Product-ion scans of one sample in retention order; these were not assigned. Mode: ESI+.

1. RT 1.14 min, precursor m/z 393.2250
MID [8–33 %] | 211.1694 251.2195 374.3329
HIGH [> 33 %] | 148.9983 260.8547 267.0869 268.1393 269.0813 279.0890 334.2594 375.2979 376.1476 376.3559 377.1687

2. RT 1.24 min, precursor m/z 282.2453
MID [8–33 %] | 135.1178 149.1202 151.1000 163.1071 219.1282 226.0674 236.9915 239.0371 262.1483 263.2042 265.3152 266.2179
HIGH [> 33 %] | 247.2222 265.2045

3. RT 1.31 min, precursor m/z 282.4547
MID [8–33 %] | 109.0830 111.1462 135.0726 136.0532 149.1133 165.0466 237.0540 245.2318 248.1366 263.2058 264.3115 266.2169
HIGH [> 33 %] | 247.2348 265.2824

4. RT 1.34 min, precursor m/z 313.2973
HIGH [> 33 %] | 133.0533 137.1264 149.1091 158.1157 213.0532 219.0774 237.1669 257.1555 270.0741 293.1531 295.1338 296.3342 297.0917 297.2484

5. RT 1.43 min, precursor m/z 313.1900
HIGH [> 33 %] | 108.9763 149.0237 177.1956 237.9604 239.1136 249.0643 253.1354 257.3018 267.0444 276.1161 293.1729 295.0535 297.2135 302.1468

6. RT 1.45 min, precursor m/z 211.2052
LOW [≤ 8 %] | 181.1142
MID [8–33 %] | 109.1464 132.8957 154.0533 166.1461 191.2024 193.8999 194.0885
HIGH [> 33 %] | 153.0878 175.1468 181.9594 182.9906 190.9791 193.1768

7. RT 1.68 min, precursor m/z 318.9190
MID [8–33 %] | 156.1008 170.0439 189.0170 211.1169 217.0505 249.0566 265.0412 267.0344 273.1549 300.2543
HIGH [> 33 %] | 231.0341 283.0595 299.1639 301.0942

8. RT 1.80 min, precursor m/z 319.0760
LOW [≤ 8 %] | 249.0312 282.2723
MID [8–33 %] | 151.0606 211.0172 228.0435 231.0585 257.1782 265.1165 284.1197 299.2242 300.1833 302.1715
HIGH [> 33 %] | 283.0605 301.1117

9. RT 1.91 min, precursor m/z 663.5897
LOW [≤ 8 %] | 335.1327 607.6359 643.7175 646.6308
MID [8–33 %] | 495.2916 496.2381 497.2350 551.6923 596.7744 608.3218 617.8482
HIGH [> 33 %] | 551.2820 552.2445 607.3276

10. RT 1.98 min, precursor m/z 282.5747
MID [8–33 %] | 121.1472 149.1446 177.1338 179.1295 191.1342 205.1431 237.0157 248.1779 263.0930 263.9911 264.2845 266.2585
HIGH [> 33 %] | 247.2216 265.1940

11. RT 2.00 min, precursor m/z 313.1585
HIGH [> 33 %] | 109.1471 219.1359 221.1154 225.0841 253.2108 257.1886 267.1064 267.8401 268.1811 293.1240 294.0944 295.1276 296.0611 296.7204

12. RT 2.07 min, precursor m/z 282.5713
MID [8–33 %] | 123.1450 135.1091 149.1870 151.1577 163.1395 165.1782 170.1817 177.1080 181.1033 226.0494 237.0734 263.1035
HIGH [> 33 %] | 247.2211 265.1880

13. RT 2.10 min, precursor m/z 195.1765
LOW [≤ 8 %] | 167.1672
MID [8–33 %] | 118.0804 121.1345 165.0209 175.8642 176.8654 177.1513
HIGH [> 33 %] | 123.0851 149.0838 170.8017 171.0264

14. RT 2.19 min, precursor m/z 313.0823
HIGH [> 33 %] | 145.0936 162.9593 166.9595 187.1472 204.8030 219.1217 237.2211 252.0322 253.1608 270.9917 293.0945 295.0932 295.8455 296.2187

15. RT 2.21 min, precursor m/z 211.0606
MID [8–33 %] | 125.0223 133.0837 141.0491 150.9593 153.0841 161.1144 168.9907 183.1464 189.9905 193.0732 194.8652 200.8343
HIGH [> 33 %] | 191.0363 191.8780

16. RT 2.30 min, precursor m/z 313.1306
MID [8–33 %] | 137.1762 138.9282 163.0035 175.0233 220.2154 233.0842 239.2854 240.1158 249.0791 267.1851 293.2072 293.9446
HIGH [> 33 %] | 253.0881 295.1339

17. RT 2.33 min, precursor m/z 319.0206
MID [8–33 %] | 151.1731 189.8665 229.0651 231.0389 248.9907 257.1726 259.0451 266.9986 274.0960 300.3016 302.1237
HIGH [> 33 %] | 283.0822 299.1248 301.0992

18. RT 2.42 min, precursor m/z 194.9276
MID [8–33 %] | 105.0843 117.9597 120.0525 151.0979
HIGH [> 33 %] | 126.1256 175.1505 176.9781

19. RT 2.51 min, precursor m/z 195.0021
LOW [≤ 8 %] | 165.1239 168.7984 175.0175
MID [8–33 %] | 133.0535 134.0454 137.0480 150.8968 164.9621 185.0835
HIGH [> 33 %] | 116.8697 117.1388 154.9282 156.8350

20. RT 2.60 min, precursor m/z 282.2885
LOW [≤ 8 %] | 181.0859 248.0104
MID [8–33 %] | 135.1662 149.1274 226.1006 237.0429 244.2221 245.1750 248.2674 263.2307 265.2995 266.2244
HIGH [> 33 %] | 247.2648 265.1311

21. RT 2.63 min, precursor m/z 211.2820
LOW [≤ 8 %] | 104.9901 140.9585 147.0504 161.0513 181.0324
MID [8–33 %] | 149.1160 150.9278 165.0219 167.1158 173.0515 193.1956
HIGH [> 33 %] | 191.1918 191.9719 193.0001

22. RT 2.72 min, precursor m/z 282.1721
MID [8–33 %] | 111.1094 135.1755 148.0866 149.1455 163.1063 177.1782 237.0937 248.2126 262.1725 263.1659 264.2411
HIGH [> 33 %] | 226.0713 247.1939 265.1992

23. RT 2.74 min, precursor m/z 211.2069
MID [8–33 %] | 111.0799 147.0519 150.1469 167.0532 181.1154 193.1845
HIGH [> 33 %] | 137.1039 140.9281 155.1157 175.1127 190.9631 191.9306 193.0658 195.9590

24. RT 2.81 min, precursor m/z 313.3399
HIGH [> 33 %] | 137.1290 172.1070 173.0910 219.1647 227.1365 237.2232 257.1139 268.0917 269.8630 277.0872 284.9818 295.1973 296.0521 297.1237

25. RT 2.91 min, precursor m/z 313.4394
MID [8–33 %] | 109.0432 227.1561 231.1154 251.9920 252.8973 254.1661 269.9484 283.0223 292.0673 292.9279 298.0841
HIGH [> 33 %] | 295.1027 296.2827 297.1536

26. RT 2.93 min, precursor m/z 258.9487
MID [8–33 %] | 165.0846 170.1125 200.1586 200.9594 202.1157 213.0163 217.9591 220.9385 240.2299 241.0679
HIGH [> 33 %] | 172.9906 173.9850 186.9953 239.9150

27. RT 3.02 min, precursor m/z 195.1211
LOW [≤ 8 %] | 107.9544 175.1894
MID [8–33 %] | 117.9638 120.1151 123.0221 137.0223 149.9181 152.9590 165.1750 174.9742 177.0582 177.2150 177.9572
HIGH [> 33 %] | 165.9586

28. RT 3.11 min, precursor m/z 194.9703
MID [8–33 %] | 154.9894 175.9905
HIGH [> 33 %] | 117.0616 166.1442 170.0626 175.1598 177.0015

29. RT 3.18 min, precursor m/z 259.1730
MID [8–33 %] | 109.1156 168.1466 191.0546 198.0445 200.0753 215.1604 221.1154 221.9906 230.1249 241.1402
HIGH [> 33 %] | 173.9630 213.0101 235.8475 239.0860

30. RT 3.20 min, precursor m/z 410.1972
MID [8–33 %] | 231.1629 284.1524 288.9636 312.1495 323.2094 358.0936 363.2867 393.2789
HIGH [> 33 %] | 162.0711 190.0403 283.1011 364.0238 391.1385 392.2344

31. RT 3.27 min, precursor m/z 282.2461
MID [8–33 %] | 109.0963 111.1176 125.1602 135.1056 137.1340 151.1046 163.1866 165.1989 177.0473 226.0381 245.2053 263.0144
HIGH [> 33 %] | 247.2184 265.2366

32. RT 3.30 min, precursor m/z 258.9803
MID [8–33 %] | 171.1465 197.1437 222.0219 241.9062
HIGH [> 33 %] | 103.0692 161.1092 173.9531 221.0718 230.9608 235.8976 239.0780 240.8383 241.1959 247.7724

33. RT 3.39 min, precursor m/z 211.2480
LOW [≤ 8 %] | 125.0489 133.0325 162.9594 168.9910
MID [8–33 %] | 118.9930 175.0846 179.0524 182.1148 190.8092 206.9819
HIGH [> 33 %] | 134.0714 191.0413 192.0291 193.0996

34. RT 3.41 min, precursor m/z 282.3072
MID [8–33 %] | 121.1109 135.1416 139.1370 149.1622 163.1725 177.1152 226.1417 245.2566 248.1476 262.2007 263.1291 266.2784
HIGH [> 33 %] | 247.2019 265.2949

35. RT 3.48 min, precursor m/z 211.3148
MID [8–33 %] | 133.1142 134.0513 136.1151 138.0841 152.0517 166.9897 181.2079 183.1680
HIGH [> 33 %] | 135.1154 182.9800 190.9919 191.9817 192.7896 192.9815

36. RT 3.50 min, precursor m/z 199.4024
MID [8–33 %] | 155.1090 176.9592 177.2156 197.8969
HIGH [> 33 %] | 112.0529 123.1469 139.0545 150.1751 153.0821 157.0796 158.8905 178.9654 180.0219 181.1248

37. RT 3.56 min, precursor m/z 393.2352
LOW [≤ 8 %] | 217.0345 268.1679 333.1006 342.1123 376.0871
MID [8–33 %] | 216.0484 301.0544 343.0823 361.0829
HIGH [> 33 %] | 300.0912 375.1324

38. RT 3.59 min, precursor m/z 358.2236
LOW [≤ 8 %] | 297.0744 340.0475
MID [8–33 %] | 111.0778 170.0459 171.0461 189.0591 247.2651 292.8857 297.9981 298.1509 316.0861 339.1684 341.1931
HIGH [> 33 %] | 142.0733

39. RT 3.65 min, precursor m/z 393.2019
MID [8–33 %] | 149.0510 217.0246 260.8052 267.1621 268.1124 278.9533 301.0881 333.1293 376.0920 377.1605
HIGH [> 33 %] | 216.0612 300.0636 361.1117 375.0891

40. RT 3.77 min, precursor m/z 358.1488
LOW [≤ 8 %] | 129.0431 314.0255 316.0383
MID [8–33 %] | 111.1022 153.0927 170.0325 247.1248 298.1611 299.0652 311.0544 338.1855 339.1550
HIGH [> 33 %] | 142.0851 341.1619

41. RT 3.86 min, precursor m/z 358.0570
MID [8–33 %] | 111.1239 121.1155 170.0378 295.0872 298.1030 308.0394 313.2436 323.1209 340.0839
HIGH [> 33 %] | 142.0545 338.0994 339.1328 341.0635 341.3174

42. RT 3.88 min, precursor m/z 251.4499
LOW [≤ 8 %] | 139.0165 166.9394 190.1366 192.1183 206.0425 208.1603 209.2110 226.9359 227.8342 231.8926 238.8969
MID [8–33 %] | 232.0963 233.0432
HIGH [> 33 %] | 207.0077

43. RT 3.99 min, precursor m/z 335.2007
LOW [≤ 8 %] | 261.8234 262.0349 289.1801 316.1022 318.0931
MID [8–33 %] | 264.0732 315.0752 317.0843
HIGH [> 33 %] | 263.0286

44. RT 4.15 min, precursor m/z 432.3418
LOW [≤ 8 %] | 133.9594 251.9595 267.1241 284.9534 369.2145 371.9226 397.1021 400.3722 410.1136 412.9953 414.1802
MID [8–33 %] | 416.1445 430.2835
HIGH [> 33 %] | 415.2345

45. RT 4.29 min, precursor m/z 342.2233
LOW [≤ 8 %] | 133.0616 172.1736 228.0668 300.2288
MID [8–33 %] | 132.1066 185.1007 246.1077 283.1832 306.1250 323.0314 325.1786
HIGH [> 33 %] | 264.1705 282.1925 324.1921

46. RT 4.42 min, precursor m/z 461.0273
LOW [≤ 8 %] | 177.0801 205.0965 249.0826 251.1554 334.1180 425.1619 433.1550
MID [8–33 %] | 316.0720 416.2326 444.1544
HIGH [> 33 %] | 415.2399 443.1852

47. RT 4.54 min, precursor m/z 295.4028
LOW [≤ 8 %] | 249.1122
MID [8–33 %] | 131.0850 149.0874 159.1152 177.1195 185.0417 195.1297 213.1293 231.1190 241.0883 260.1097 278.1685
HIGH [> 33 %] | 259.0981 277.0997

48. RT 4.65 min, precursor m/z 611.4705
MID [8–33 %] | 318.0441 529.0641 550.9525 553.1768 564.7050 576.0038 592.7259 594.2668
HIGH [> 33 %] | 317.0811 574.0850 575.0162 592.1906 593.2296 600.3030

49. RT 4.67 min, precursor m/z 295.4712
MID [8–33 %] | 131.0726 155.0886 177.1169 213.0599 217.1148 231.0812 241.0711 249.0843 267.0826 276.0909
HIGH [> 33 %] | 195.0701 248.0287 259.1018 277.1143

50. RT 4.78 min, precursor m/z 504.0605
LOW [≤ 8 %] | 189.0561 207.0759 459.2642 460.2671 475.1761
MID [8–33 %] | 316.0480 334.1147 357.1113 358.1598 376.0819 486.1470 487.1631
HIGH [> 33 %] | 485.1528

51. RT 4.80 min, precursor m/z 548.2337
LOW [≤ 8 %] | 249.0426 502.8466
MID [8–33 %] | 205.0320 221.1698 309.1418 399.1412 459.2454 504.2346 513.2067 529.1125 532.1179 532.3202
HIGH [> 33 %] | 503.2461 531.2139

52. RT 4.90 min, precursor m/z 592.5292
LOW [≤ 8 %] | 221.1079 503.1639 573.2238 574.1213 576.2318
MID [8–33 %] | 205.1389 243.1107 261.0879 279.1373 297.0987 548.2067 557.2312
HIGH [> 33 %] | 547.2305 575.2454

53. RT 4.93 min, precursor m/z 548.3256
LOW [≤ 8 %] | 411.0338
MID [8–33 %] | 205.1083 378.0906 488.0651 504.2963 511.0566 528.6098 529.6787 530.1316 532.1632 537.4762
HIGH [> 33 %] | 503.2361 529.1505 531.1729

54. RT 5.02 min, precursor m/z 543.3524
LOW [≤ 8 %] | 211.0398 254.1344 296.1089 380.1146 483.1696 525.1478 527.1505
MID [8–33 %] | 338.0876 357.0736 399.0959
HIGH [> 33 %] | 356.0915 398.0791

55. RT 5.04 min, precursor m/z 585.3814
MID [8–33 %] | 328.1085 356.0861 424.1043 440.1400 441.1346 523.1304 525.1354 540.1465 549.1296 550.0475 568.0516
HIGH [> 33 %] | 398.1113 539.1901 567.1729

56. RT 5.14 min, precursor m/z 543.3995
LOW [≤ 8 %] | 210.0473 211.0800 252.0552 296.0563 374.0896 416.1641
MID [8–33 %] | 338.1110 357.1010 380.1340 399.1403 483.1435 525.1071
HIGH [> 33 %] | 356.1031 398.1179

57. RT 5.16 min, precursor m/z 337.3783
MID [8–33 %] | 149.1384 173.0925 243.0362 261.0804 278.9841 290.0856 291.1007 301.0186 302.1776 307.1744 318.1388
HIGH [> 33 %] | 275.1042 319.0994 320.1627

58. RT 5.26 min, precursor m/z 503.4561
LOW [≤ 8 %] | 189.0804 207.0070 317.0975 335.1414 376.0926
MID [8–33 %] | 316.1057 334.0724 358.1175 486.1271
HIGH [> 33 %] | 485.1277

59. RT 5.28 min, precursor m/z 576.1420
MID [8–33 %] | 223.1382 265.1313 445.1249 459.1109 530.1425 532.2098 557.5275 559.0793
HIGH [> 33 %] | 205.0433 503.1652 531.2064 540.9617 557.1205 558.0842

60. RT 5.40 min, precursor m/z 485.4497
LOW [≤ 8 %] | 169.9850 256.1105 444.1811 448.0309 449.1352 461.7587 466.2686
MID [8–33 %] | 142.0005 153.0857 274.1582 298.0704 316.0653 467.1701
HIGH [> 33 %] | 238.0297

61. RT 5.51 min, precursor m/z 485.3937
MID [8–33 %] | 279.9989 443.9901 449.1494 454.1913 469.1990
HIGH [> 33 %] | 142.1172 153.0360 238.0695 298.0968 316.0618 443.1275 465.9879 467.1486 468.1666

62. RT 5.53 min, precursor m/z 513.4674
MID [8–33 %] | 303.1783 414.2878 414.6569 469.0462 478.1004 494.1491 495.1752 497.1921
HIGH [> 33 %] | 245.1008 344.1266 368.0636 373.0970 494.9793 496.1279

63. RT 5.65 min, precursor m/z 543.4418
LOW [≤ 8 %] | 454.0954
MID [8–33 %] | 357.0861 358.0971 399.0905 400.1667 495.9803 497.0202 497.9884 524.0660 525.0297 525.3401 527.1495
HIGH [> 33 %] | 356.1024 398.0782

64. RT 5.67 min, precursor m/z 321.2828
LOW [≤ 8 %] | 182.0814 245.1307 260.1445 261.0519 262.2146 273.1647 276.1464 283.1396 302.1762
MID [8–33 %] | 259.1679 275.1751 301.0903 304.1245
HIGH [> 33 %] | 303.1471

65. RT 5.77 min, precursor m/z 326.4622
LOW [≤ 8 %] | 113.9796 187.1100 205.1109 249.0752 249.2776 284.1485 290.2038
MID [8–33 %] | 132.0884 267.1557 309.2019
HIGH [> 33 %] | 248.1618 266.1927 308.1959

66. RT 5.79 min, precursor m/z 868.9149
LOW [≤ 8 %] | 380.2666 851.4599
MID [8–33 %] | 399.3643 560.3656 708.3787 724.3681 850.5154
HIGH [> 33 %] | 398.3340 706.4334 707.4171 722.4256 723.3983

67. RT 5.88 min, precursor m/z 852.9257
LOW [≤ 8 %] | 380.3850 399.3322 560.3798 561.3330
MID [8–33 %] | 398.3196 708.4283
HIGH [> 33 %] | 706.4025 707.3871

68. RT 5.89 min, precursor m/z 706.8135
LOW [≤ 8 %] | 380.3532 562.3058 646.2400
MID [8–33 %] | 399.3645
HIGH [> 33 %] | 398.3445 560.3608 561.3221

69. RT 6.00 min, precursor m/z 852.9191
LOW [≤ 8 %] | 380.3374 399.3448 560.4068 704.4584 705.5176
MID [8–33 %] | 398.3262 708.4296 850.4356
HIGH [> 33 %] | 706.4267 707.4159

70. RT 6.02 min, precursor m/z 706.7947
LOW [≤ 8 %] | 562.4052 600.1370 668.0312 670.1225 687.1630 688.1160 689.1666
MID [8–33 %] | 380.3385 399.3444 646.0901 669.1292
HIGH [> 33 %] | 398.3686 560.3109 561.3233

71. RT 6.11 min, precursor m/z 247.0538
LOW [≤ 8 %] | 119.0718 145.0603 165.1230 169.0951
MID [8–33 %] | 133.1042 161.1091 183.1028 185.1435 199.1666 201.0849 227.1158
HIGH [> 33 %] | 187.1566 211.1247 229.1420

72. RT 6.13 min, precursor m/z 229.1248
LOW [≤ 8 %] | 121.0835 131.1700 137.1156 145.0646 158.8802 169.0286 173.0912 199.1236 201.1037
MID [8–33 %] | 159.0917 183.1308 185.0716
HIGH [> 33 %] | 187.0832 211.1305

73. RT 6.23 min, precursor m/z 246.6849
MID [8–33 %] | 131.0970 159.1253 173.1067 183.1414 187.1455 200.1465 201.1558 209.1231 217.1347
HIGH [> 33 %] | 185.1272 199.1296 211.1108 227.1287 229.1119

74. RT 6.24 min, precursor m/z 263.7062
LOW [≤ 8 %] | 133.0920 147.1561 151.0778 189.1573 200.1081 203.1025 209.1379
MID [8–33 %] | 163.1047 185.1595 199.1513 217.1432 227.1343 246.1130
HIGH [> 33 %] | 245.1461

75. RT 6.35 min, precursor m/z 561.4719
MID [8–33 %] | 171.0612 185.1035 200.1247 209.1284 217.2277 227.1582 246.1231 264.1153 279.9838 282.1419
HIGH [> 33 %] | 199.1344 245.1126 263.1254 281.0528

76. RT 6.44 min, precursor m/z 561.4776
LOW [≤ 8 %] | 163.0452 200.1890 209.1889 282.0359
MID [8–33 %] | 185.0943 217.1007 227.1137 246.1548 264.0768 280.7596
HIGH [> 33 %] | 199.1510 245.1120 263.1158 281.0967

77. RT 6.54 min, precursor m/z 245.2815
LOW [≤ 8 %] | 173.1402 189.1289 201.1223
MID [8–33 %] | 131.1208 143.1115 145.1337 157.1150 159.1068 183.1140 209.0888 217.1400
HIGH [> 33 %] | 185.1309 199.1212 227.1391

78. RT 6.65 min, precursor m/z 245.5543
LOW [≤ 8 %] | 163.0570 171.1519 173.1149 189.1759 201.1383 203.0923 209.1312
MID [8–33 %] | 131.1125 157.1118 159.1069 217.0666
HIGH [> 33 %] | 185.1622 199.1163 227.1118

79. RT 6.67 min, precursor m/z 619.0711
LOW [≤ 8 %] | 339.0809 583.1188 584.1968
MID [8–33 %] | 273.9848 318.0787 319.0833 321.0327 336.0575 337.0345 337.9817 600.2220
HIGH [> 33 %] | 320.0825 601.2103 602.1857

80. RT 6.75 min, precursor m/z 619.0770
MID [8–33 %] | 318.0746 319.0743 320.1043 321.0688 336.0967 337.0587 338.1076 339.0248 581.1693 583.1844
HIGH [> 33 %] | 599.2274 600.1676 601.1548 602.1672

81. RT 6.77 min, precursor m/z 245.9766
MID [8–33 %] | 143.1144 145.1216 157.0942 159.1159 183.1466 187.1284 200.1392 209.1165 217.1094 228.1236
HIGH [> 33 %] | 185.1253 199.1498 227.1383 229.0920

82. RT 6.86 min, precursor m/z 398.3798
HIGH [> 33 %] | 147.0945 253.1600 327.3102 332.1841 334.1602 335.0446 338.1262 353.1267 362.1553 378.0852 379.1639 380.1472 380.9865 383.3324

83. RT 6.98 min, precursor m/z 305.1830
LOW [≤ 8 %] | 159.0841
MID [8–33 %] | 131.0967 147.1135 189.0681 243.0671 245.2451 258.1121 261.1469 268.1064 284.9036 286.1055 288.1569
HIGH [> 33 %] | 285.1299 287.1887

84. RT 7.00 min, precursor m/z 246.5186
LOW [≤ 8 %] | 145.1726 161.0666 183.1368
MID [8–33 %] | 131.1196 157.1554 159.1236 171.1054 185.1257 200.1370 201.1095 217.1803 229.1416
HIGH [> 33 %] | 199.1524 227.1418

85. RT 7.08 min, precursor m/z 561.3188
LOW [≤ 8 %] | 217.2270
MID [8–33 %] | 157.1011 185.1093 200.0731 201.1100 209.2397 217.1122 227.0682 246.1100 263.1843 552.2407
HIGH [> 33 %] | 199.1211 245.1142 281.0403

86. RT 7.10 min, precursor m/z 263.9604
LOW [≤ 8 %] | 151.1345 163.1028 173.0721 186.0991 189.0986 203.1272 205.1347
MID [8–33 %] | 185.1412 199.1358 209.1029 217.1545 227.0999 246.1284
HIGH [> 33 %] | 245.1114

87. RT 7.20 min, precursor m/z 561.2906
LOW [≤ 8 %] | 185.1320 217.2327 227.1211 292.0423 303.1468 542.2180 543.1923 544.2465
MID [8–33 %] | 199.1234 245.1410 263.1259 280.1705 281.0963
HIGH [> 33 %] | 279.1747

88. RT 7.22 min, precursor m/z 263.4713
LOW [≤ 8 %] | 111.0973 133.1051 159.1334 167.1227 171.1102 189.1144 203.1182 209.0792 246.0820
MID [8–33 %] | 185.1390 217.1655 227.0966
HIGH [> 33 %] | 199.1127 245.1135

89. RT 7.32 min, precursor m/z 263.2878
LOW [≤ 8 %] | 133.0927 173.1046 186.0891 217.1646 225.1312 227.1002
MID [8–33 %] | 185.0887 199.1437 244.1356 245.1266
HIGH [> 33 %] | 243.0955

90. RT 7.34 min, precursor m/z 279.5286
LOW [≤ 8 %] | 244.0658 259.1143 263.1307
MID [8–33 %] | 243.1403 262.0881
HIGH [> 33 %] | 261.0994

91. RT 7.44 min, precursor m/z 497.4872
MID [8–33 %] | 271.0735 398.1556 399.0573 437.1094 451.1921 453.3380 461.2510 463.2374 467.1636 469.2944 480.2285 481.2027
HIGH [> 33 %] | 397.1748 479.2277

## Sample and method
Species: Fungi
Mass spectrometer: amaZon X
Preparation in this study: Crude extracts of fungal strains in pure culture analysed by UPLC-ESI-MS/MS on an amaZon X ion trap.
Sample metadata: material: crude extract of pure fungal culture; method: UPLC-ESI-MS/MS, amaZon X; setting: root endosphere isolate
Project: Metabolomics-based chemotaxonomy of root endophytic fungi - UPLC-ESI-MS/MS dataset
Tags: Endophytes, Fungi
Repository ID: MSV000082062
